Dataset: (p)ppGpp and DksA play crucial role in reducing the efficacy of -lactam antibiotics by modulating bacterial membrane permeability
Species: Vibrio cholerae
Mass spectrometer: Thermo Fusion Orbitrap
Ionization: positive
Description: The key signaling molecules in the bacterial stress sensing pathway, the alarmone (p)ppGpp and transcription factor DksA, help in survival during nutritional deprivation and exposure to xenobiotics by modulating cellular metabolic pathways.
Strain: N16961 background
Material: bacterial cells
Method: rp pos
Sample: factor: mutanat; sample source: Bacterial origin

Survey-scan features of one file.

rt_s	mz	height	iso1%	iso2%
474	167.069	5.1e3	-	-
474	253.253	4.7e3	-	-
476	697.362	3.5e4	-	-
476	357.698	3.4e4	-	-
476	360.176	3.0e4	-	-
476	692.406	2.9e4	-	-
476	155.030	2.9e4	-	-
476	378.239	2.0e4	-	-
476	205.085	1.2e4	-	-
476	205.047	1.2e4	-	-
476	185.117	1.1e4	-	-
476	72.045	8.9e3	-	-
476	199.133	8.3e3	-	-
476	118.050	6.6e3	-	-
476	177.032	6.0e3	-	-
476	103.006	4.7e3	-	-
476	151.148	4.2e3	-	-
478	107.967	3.0e4	-	-
478	659.725	2.5e4	56	-
478	207.099	2.3e4	-	-
478	247.094	2.1e4	-	-
478	151.075	5.9e3	-	-
478	81.017	5.7e3	-	-
478	158.013	5.7e3	-	-
479	337.700	2.6e4	-	-
479	293.100	1.3e4	-	-
479	225.112	1.2e4	-	-
479	271.118	7.3e3	-	-
479	277.105	6.0e3	-	-
479	226.159	5.6e3	-	-
479	165.926	5.1e3	-	-
481	329.157	1.2e4	-	-
481	308.862	5.7e3	-	-
481	146.081	5.5e3	-	-
481	153.007	5.0e3	-	-
483	141.091	2.5e4	-	-
483	347.204	2.2e4	-	-
483	479.246	1.4e4	-	-
483	289.274	1.4e4	-	-
483	358.270	1.1e4	-	-
